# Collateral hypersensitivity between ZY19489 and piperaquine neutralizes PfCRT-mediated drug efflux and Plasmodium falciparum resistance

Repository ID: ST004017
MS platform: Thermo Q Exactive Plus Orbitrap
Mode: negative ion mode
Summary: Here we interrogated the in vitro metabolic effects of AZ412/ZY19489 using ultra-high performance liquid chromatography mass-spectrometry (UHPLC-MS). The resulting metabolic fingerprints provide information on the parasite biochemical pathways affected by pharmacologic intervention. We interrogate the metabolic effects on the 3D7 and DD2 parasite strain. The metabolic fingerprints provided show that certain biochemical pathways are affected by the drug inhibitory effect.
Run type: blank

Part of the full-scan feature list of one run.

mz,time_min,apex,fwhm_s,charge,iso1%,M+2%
225.114,2.98,7.9e4,11,-,-,-
300.128,3.08,9.3e4,74,-,-,-
225.114,3.09,7.7e4,3,-,-,-
225.114,3.26,7.9e4,11,-,-,-
239.129,3.39,1.5e5,67,-,-,-
225.114,3.43,7.8e4,3,-,-,-
239.033,3.44,1.2e5,13,-,-,-
225.114,3.53,7.5e4,6,1,15,-
186.077,3.64,7.5e4,4,-,-,-
186.077,3.85,6.5e4,5,-,-,-
89.024,3.86,3.0e5,219,-,-,-
225.114,3.86,6.4e4,6,-,-,-
280.141,3.87,1.1e5,10,1,14,-
220.119,3.87,9.3e4,14,-,-,-
239.129,3.88,1.4e5,20,-,-,-
239.129,3.99,1.4e5,24,-,-,-
225.114,3.99,7.4e4,9,-,-,-
213.054,4.04,6.1e4,12,-,-,-
186.077,4.07,6.6e4,9,-,-,-
188.093,4.11,5.2e4,18,-,-,-
225.114,4.14,7.4e4,19,-,-,-
280.141,4.16,1.5e5,32,1,12,-
220.119,4.16,1.2e5,36,-,-,-
324.178,4.16,6.7e4,9,-,-,-
137.041,4.25,4.7e5,16,-,-,-
225.114,4.60,7.4e4,14,-,-,-
225.114,4.68,8.1e4,6,-,-,-
239.129,4.69,1.4e5,29,-,-,-
225.114,4.96,7.3e4,9,-,-,-
225.114,5.11,7.4e4,6,-,-,-
225.114,5.17,7.2e4,4,-,-,-
300.128,5.18,5.1e4,45,-,-,-
225.114,5.30,7.9e4,14,-,-,-
225.114,5.48,7.5e4,4,-,-,-
280.177,5.51,2.4e5,101,-,-,-
340.198,5.51,6.1e4,72,-,-,-
225.114,5.56,7.8e4,10,1,15,-
225.114,5.74,7.6e4,5,-,-,-
239.129,5.85,1.8e5,63,-,-,-
239.129,5.88,1.6e5,105,-,-,-
186.077,5.94,5.8e4,7,-,-,-
225.114,6.14,6.9e4,10,-,-,-
225.114,6.18,5.8e4,3,-,-,-
225.114,6.28,6.0e4,6,-,-,-
225.114,6.39,6.4e4,3,-,-,-
225.114,6.66,6.2e4,7,-,-,-
117.929,6.70,7.5e4,340,-,-,-
158.939,6.82,7.7e4,79,-,-,-
232.976,6.82,7.5e4,71,-,-,-
225.114,6.83,6.1e4,33,-,-,-
135.030,6.90,7.3e4,5,-,-,-
105.019,6.91,9.4e4,4,-,-,-
157.012,6.91,5.2e4,6,-,-,-
245.044,7.12,1.1e5,5,-,-,-
159.939,7.15,1.1e5,80,-,-,-
160.936,7.21,4.3e5,80,-,-,-
115.921,7.21,8.5e4,64,-,-,-
204.943,7.21,7.0e4,59,-,-,-
264.146,7.21,6.5e4,5,-,-,-
264.161,7.23,7.0e4,6,1,17,-
281.125,7.25,1.5e5,6,1,12,-
249.979,7.26,1.6e5,87,1,8,16
291.989,7.29,1.1e5,48,-,-,-
263.994,7.30,5.7e4,41,-,-,-
218.007,7.36,7.6e4,57,-,-,-
202.988,7.45,2.2e5,64,-,-,-
304.231,7.45,1.7e5,13,-,-,-
290.215,7.45,9.5e4,10,1,16,-
231.135,7.46,1.2e5,4,-,-,-
299.007,7.48,8.9e4,34,-,-,-
232.119,7.50,2.3e5,8,1,9,-
204.124,7.50,1.0e5,20,-,-,-
138.988,7.50,6.6e4,46,-,-,-
218.104,7.51,5.9e4,21,-,-,-
234.976,7.52,9.3e4,71,-,-,-
285.255,7.54,7.7e4,6,1,16,-
130.944,7.57,1.9e5,49,-,-,-
100.934,7.57,1.4e5,154,-,-,-
150.056,7.58,1.2e5,89,-,-,-
172.135,7.58,8.8e4,6,-,-,-
119.035,7.59,1.2e5,3,-,-,-
289.214,7.60,2.6e5,6,-,-,-
151.023,7.60,1.7e5,106,-,-,-
310.203,7.60,1.6e5,5,1,18,-
296.187,7.60,6.7e4,7,-,-,-
275.198,7.60,6.5e4,6,-,-,-
133.010,7.60,5.6e4,76,-,-,-
155.011,7.61,2.1e5,14,-,-,-
154.015,7.61,1.5e5,19,-,-,-
150.024,7.61,1.2e5,87,-,-,-
345.277,7.61,1.2e5,8,1,21,-
109.009,7.61,1.2e5,11,-,-,-
111.004,7.61,8.1e4,6,-,-,-
107.013,7.61,8.0e4,11,-,-,-
129.015,7.61,7.1e4,8,-,-,-
108.012,7.61,6.0e4,11,-,-,-
199.018,7.61,5.8e4,30,-,-,-
173.022,7.61,5.7e4,9,-,-,-
151.020,7.62,1.6e5,87,-,-,-
153.016,7.64,5.3e5,75,-,-,-
152.019,7.64,3.8e5,76,-,-,-
101.005,7.64,8.7e4,75,-,-,-
142.979,7.64,8.2e4,11,-,-,-
121.012,7.64,6.9e4,49,-,-,-
225.114,7.64,6.7e4,23,-,-,-
198.022,7.64,6.0e4,26,-,-,-
176.037,7.65,2.2e5,85,-,-,-
105.019,7.65,1.0e5,73,-,-,-
196.026,7.65,1.0e5,80,-,-,-
175.098,7.65,7.6e4,89,-,-,-
88.040,7.68,8.6e4,76,-,-,-
119.016,7.70,5.9e4,74,-,-,-
239.129,7.73,1.4e5,115,-,-,-
225.114,7.73,6.3e4,10,-,-,-
96.970,7.75,1.2e5,67,-,-,-
219.143,7.75,5.3e4,7,-,-,-
264.138,7.78,7.0e4,6,-,-,-
209.059,7.78,5.3e4,6,-,-,-
197.023,7.79,9.8e4,87,-,-,-
197.808,7.79,9.0e4,5,-,-,-
140.994,7.79,7.3e4,5,-,-,-
195.811,7.79,6.6e4,5,-,-,-
116.973,7.80,1.2e5,7,-,-,-
149.047,7.85,7.3e4,104,-,-,-
318.246,7.86,5.2e4,63,-,-,-
135.027,7.93,1.0e5,57,-,-,-
115.021,7.93,9.4e4,14,-,-,-
116.036,7.93,8.7e4,117,-,-,-
225.114,7.93,7.0e4,60,-,-,-
171.028,7.94,1.8e5,25,1,13,-
117.056,7.94,1.6e5,119,-,-,-
133.032,7.94,1.4e5,49,-,-,-
157.012,7.94,7.7e4,55,-,-,-
165.039,7.94,6.5e4,60,-,-,-
119.035,7.97,5.4e5,7,-,-,-
173.026,7.98,9.1e4,75,-,-,-
94.981,8.02,5.9e4,6,-,-,-
281.041,8.03,5.2e4,6,-,-,-
128.036,8.07,2.1e5,62,-,-,-
228.197,8.10,7.0e4,74,-,-,-
185.043,8.11,1.1e5,81,-,-,-
147.047,8.11,8.3e4,91,-,-,-
190.053,8.11,6.7e4,85,-,-,-
239.078,8.11,6.5e4,105,-,-,-
239.127,8.14,5.7e4,57,-,-,-
133.051,8.15,2.1e5,6,-,-,-
223.020,8.28,2.1e5,115,1,8,-
159.066,8.29,1.0e5,117,-,-,-
158.082,8.34,1.1e5,117,-,-,-
127.002,8.35,3.8e5,115,-,-,-
174.046,8.37,5.4e4,85,-,-,-
159.011,8.38,6.9e4,85,-,-,-
134.047,8.40,2.3e5,23,-,-,-
179.015,8.40,6.4e4,90,-,-,-
305.024,8.40,5.8e4,243,-,-,-
209.005,8.41,1.0e5,115,-,-,-
142.020,8.61,1.7e5,117,-,-,-
219.088,8.62,2.0e5,72,-,-,-
205.072,8.72,5.3e4,93,-,-,-
165.039,8.75,6.8e4,34,-,-,-
104.021,8.76,1.2e5,104,-,-,-
175.042,8.79,1.9e5,85,-,-,-
280.177,8.79,9.3e4,174,-,-,-
177.021,8.79,7.8e4,118,-,-,-
134.047,8.80,2.3e5,46,-,-,-
112.986,8.80,1.6e5,119,-,-,-
88.048,8.80,1.3e5,117,-,-,-
195.027,8.80,7.1e4,89,-,-,-
105.017,8.81,2.3e5,104,-,-,-
194.031,8.81,7.8e4,92,-,-,-
165.039,8.83,6.8e4,43,-,-,-
131.035,8.86,6.4e4,11,-,-,-
113.025,8.86,5.3e4,9,-,-,-
306.193,8.96,9.0e4,249,-,-,-
190.109,8.96,6.1e4,42,-,-,-
121.031,8.98,7.0e4,98,-,-,-
262.166,8.99,6.7e4,89,-,-,-
119.035,9.00,1.2e5,30,-,-,-
322.188,9.15,1.1e5,205,-,-,-
225.114,9.15,5.6e4,172,-,-,-
140.108,9.31,1.1e5,134,-,-,-
326.194,9.36,1.6e5,8,-,-,-
146.966,9.37,9.9e4,6,-,-,-
143.992,9.37,7.6e4,8,-,-,-
100.041,9.48,9.9e4,81,-,-,-
85.029,9.50,6.4e4,41,-,-,-
214.182,10.02,4.0e5,15,-,-,-
308.209,10.08,9.0e4,129,-,-,-
214.182,10.12,4.9e5,6,-,-,-
214.182,10.16,5.4e5,5,-,-,-
214.182,10.24,5.7e5,3,-,-,-
143.108,10.42,3.9e5,269,-,-,-
127.040,10.58,5.1e4,7,-,-,-
141.092,10.60,4.1e5,268,-,-,-
133.051,10.99,8.7e4,8,-,-,-
147.067,11.32,5.1e4,7,-,-,-
171.067,11.47,1.1e5,15,-,-,-
145.051,11.47,8.1e4,12,-,-,-
172.901,11.49,1.3e5,6,-,-,-
174.899,11.49,1.3e5,6,-,-,-
204.943,11.54,8.1e4,240,-,-,-
151.020,11.54,6.9e4,46,-,-,-
155.072,11.58,4.3e5,142,-,-,-
210.151,11.60,2.8e5,8,1,14,-
276.199,11.61,5.4e4,32,-,-,-
219.088,11.64,2.0e5,35,-,-,-
284.991,11.66,1.6e5,21,1,8,-
201.026,11.66,9.3e4,16,1,12,16
299.007,11.67,2.9e5,23,1,10,-
374.993,11.67,9.4e4,13,-,-,-
203.983,11.67,5.5e4,22,-,-,-
188.972,11.68,1.2e5,26,-,-,-
234.976,11.68,1.1e5,34,-,-,-
220.996,11.68,7.1e4,23,-,-,-
143.035,11.84,1.2e5,7,-,-,-
113.061,11.89,5.2e4,15,-,-,-
157.051,11.90,7.2e4,7,-,-,-
165.039,11.95,5.1e4,31,-,-,-
219.088,11.97,2.9e5,21,-,-,-
265.091,12.00,1.8e5,6,1,8,-
241.070,12.00,7.3e4,6,-,-,-
264.095,12.01,8.8e4,6,-,-,-
116.036,12.04,9.9e4,67,-,-,-
262.130,12.10,6.2e4,42,-,-,-
152.020,12.14,7.9e4,105,-,-,-
219.088,12.17,3.4e5,28,-,-,-
153.016,12.21,1.1e5,92,-,-,-
218.104,12.27,6.3e4,83,-,-,-
155.035,12.28,9.4e4,6,-,-,-
151.040,12.31,1.2e5,7,1,9,-
219.144,12.32,1.1e5,66,-,-,-
245.035,12.33,1.3e5,56,-,-,-
232.120,12.34,2.0e5,151,-,-,-
196.027,12.39,5.8e4,123,-,-,-
197.023,12.46,5.6e4,123,-,-,-
177.077,12.47,1.3e5,38,-,-,-
141.056,12.50,2.6e5,90,-,-,-
219.144,12.57,1.2e5,26,1,10,-
169.049,12.66,4.5e5,35,-,-,-
155.033,12.66,6.1e4,59,-,-,-
204.125,12.68,9.1e4,99,-,-,-
115.004,12.68,7.1e4,9,-,-,-
207.049,12.70,5.3e4,10,-,-,-
219.088,12.71,1.7e5,20,-,-,-
168.067,12.71,8.4e4,91,-,-,-
165.039,12.71,8.0e4,104,-,-,-
155.072,12.72,5.2e5,116,-,-,-
172.098,12.72,4.9e5,88,1,9,-
157.051,12.72,1.1e5,6,-,-,-
169.049,12.82,4.5e5,24,-,-,-
289.214,12.85,5.2e4,68,-,-,-
194.031,12.86,1.2e5,117,-,-,-
200.166,12.86,1.2e5,48,1,13,-
219.144,12.86,1.1e5,24,-,-,-
238.038,12.86,8.9e4,112,-,-,-
150.024,12.86,8.1e4,116,-,-,-
179.015,12.86,6.9e4,132,-,-,-
195.027,12.90,1.3e5,117,-,-,-
161.082,12.91,5.5e4,13,-,-,-
178.019,12.91,5.3e4,134,-,-,-
161.046,12.93,2.1e5,7,1,7,-
147.030,12.97,2.3e5,8,1,5,-
187.062,13.09,1.6e5,9,1,8,-
192.096,13.09,1.2e5,15,-,-,-
201.077,13.10,6.5e4,12,-,-,-
133.015,13.12,1.3e5,8,-,-,-
219.088,13.13,1.8e5,45,-,-,-
173.046,13.16,1.0e5,4,-,-,-
145.051,13.21,4.5e5,8,1,7,-
157.051,13.22,1.0e5,12,-,-,-
147.067,13.29,8.0e4,17,-,-,-
258.208,13.30,9.7e4,21,-,-,-
219.144,13.30,9.0e4,8,-,-,-
174.957,13.33,4.9e5,21,-,-,-
202.109,13.33,1.3e5,22,1,9,-
262.130,13.34,6.3e4,26,-,-,-
218.065,13.40,1.2e5,11,-,-,-
112.041,13.40,9.7e4,11,-,-,-
131.035,13.41,1.2e5,8,-,-,-
117.056,13.47,2.1e5,24,-,-,-
219.144,13.47,9.1e4,9,-,-,-
244.156,13.48,8.3e4,60,-,-,-
219.144,13.52,9.4e4,3,-,-,-
228.197,13.54,3.3e5,24,-,-,-
161.046,13.54,1.5e5,8,-,-,-
154.088,13.55,1.8e5,28,-,-,-
239.130,13.55,5.6e4,10,-,-,-
177.020,13.58,4.6e5,9,1,9,-
112.986,13.58,2.5e5,11,-,-,-
146.054,13.59,1.3e5,6,-,-,-
242.213,13.66,8.2e4,17,1,15,-
219.088,13.67,1.6e5,13,-,-,-
219.144,13.67,9.4e4,11,-,-,-
169.051,13.72,8.8e4,6,-,-,-
239.130,13.72,5.2e4,10,-,-,-
217.109,13.74,6.7e4,89,-,-,-
219.144,13.75,9.8e4,6,-,-,-
161.082,13.77,3.2e5,11,1,7,-
130.051,13.77,8.4e4,11,-,-,-
263.035,13.81,1.7e5,70,-,-,-
151.023,13.81,1.0e5,161,-,-,-
131.014,13.81,5.7e4,114,-,-,-
171.067,13.82,1.4e5,12,1,11,-
220.027,13.82,1.1e5,109,-,-,-
147.030,13.82,8.7e4,12,-,-,-
221.024,13.82,8.6e4,106,1,20,-
306.046,13.82,6.9e4,70,-,-,-
305.050,13.82,5.5e4,70,-,-,-
261.042,13.83,1.6e5,70,-,-,-
219.031,13.83,5.1e4,106,-,-,-
157.051,13.84,1.6e5,6,1,8,-
239.034,13.84,7.0e4,109,-,-,-
260.046,13.87,5.6e4,66,-,-,-
262.039,13.89,2.6e5,70,-,-,-
151.020,13.89,1.2e5,117,-,-,-
299.235,13.89,5.9e4,16,-,-,-
218.032,13.90,3.1e5,70,-,-,-
219.028,13.90,2.6e5,68,1,15,-
217.035,13.90,1.5e5,66,-,-,-
203.035,13.90,6.6e4,34,-,-,-
200.954,13.92,3.7e5,2,-,-,-
271.119,13.93,2.0e5,5,1,12,-
186.077,13.93,5.4e4,5,-,-,-
143.072,13.94,4.8e5,119,1,10,-
287.971,13.94,1.2e5,3,-,-,-
246.956,13.94,9.2e4,4,-,-,-
173.046,13.94,6.2e4,5,-,-,-
276.947,13.94,5.2e4,10,-,-,-
166.015,13.95,1.3e5,5,-,-,-
268.133,13.95,6.8e4,14,-,-,-
189.041,13.95,5.2e4,8,-,-,-
138.971,13.96,4.2e5,5,-,-,-
248.975,13.96,5.2e4,3,-,-,-
548.868,13.97,5.0e5,28,-,-,-
174.964,13.97,1.5e5,6,-,-,-
174.944,13.97,1.2e5,10,-,-,-
526.863,13.97,1.1e5,3,-,-,-
564.833,13.97,1.0e5,21,-,-,-
889.806,13.97,8.6e4,10,-,-,-
333.112,13.97,6.6e4,7,-,-,-
174.960,13.98,3.5e5,2,1,9,-
174.981,13.98,3.2e5,5,-,-,-
739.395,13.98,2.8e5,7,-,-,-
350.931,13.98,2.4e5,6,-,-,-
174.951,13.98,2.4e5,6,3,28,-
174.974,13.98,2.2e5,2,-,-,-
174.950,13.98,2.0e5,5,3,34,-
801.824,13.98,1.7e5,10,-,-,-
357.156,13.98,1.7e5,8,-,-,-
213.973,13.98,1.4e5,16,-,-,-
174.971,13.98,1.3e5,3,-,-,-
388.869,13.98,1.3e5,31,-,-,-
526.902,13.98,1.2e5,8,-,-,-
350.876,13.98,1.0e5,3,-,-,-
350.903,13.98,9.1e4,4,-,-,-
740.798,13.98,8.4e4,15,-,-,-
351.099,13.98,7.9e4,7,-,-,-
392.878,13.98,6.5e4,16,-,-,-
809.807,13.98,6.2e4,8,-,-,-
350.943,13.98,6.1e4,11,-,-,-
827.378,13.98,3.3e5,7,-,-,-
714.830,13.98,2.5e5,7,1,16,-
902.773,13.98,1.9e5,7,-,-,-
174.627,13.98,1.6e5,6,-,-,-
791.335,13.98,1.2e5,6,2,86,-
890.793,13.98,1.1e5,6,-,-,-
839.357,13.98,7.3e4,7,-,-,-
794.826,13.98,6.8e4,6,-,-,-
931.727,13.98,6.3e4,9,-,-,-
721.824,13.98,6.2e4,9,-,-,-
175.209,13.98,5.2e4,5,-,-,-
614.868,13.99,5.4e5,7,-,-,-
214.969,13.99,5.1e5,5,-,-,-
538.865,13.99,4.9e5,6,1,12,-
626.848,13.99,3.5e5,7,1,11,-
915.360,13.99,2.7e5,6,1,12,-
966.798,13.99,2.6e5,6,1,16,-
450.883,13.99,2.4e5,7,-,-,-
641.324,13.99,1.2e5,8,-,-,-
943.391,13.99,1.1e5,6,-,-,-
879.317,13.99,8.7e4,5,2,128,-
175.289,13.99,8.4e4,7,-,-,-
545.859,13.99,7.2e4,3,-,-,-
254.104,13.99,6.7e4,7,-,-,-
919.353,13.99,6.2e4,6,-,-,-
618.861,13.99,6.1e4,10,-,-,-
915.862,13.99,5.7e4,4,2,59,-
349.984,13.99,5.5e4,6,-,-,-
739.897,13.99,5.5e4,7,-,-,-
357.911,14.00,5.6e5,10,-,-,-
127.578,14.00,5.0e5,10,-,-,-
264.953,14.00,3.7e5,7,-,-,-
710.837,14.00,3.1e5,12,-,-,-
724.833,14.00,2.6e5,20,-,-,-
297.135,14.00,2.5e5,7,1,18,-
533.875,14.00,2.2e5,10,-,-,-
713.842,14.00,1.8e5,13,-,-,-
802.812,14.00,1.6e5,6,-,-,-
651.413,14.00,1.5e5,7,-,-,-
542.857,14.00,1.2e5,9,-,-,-
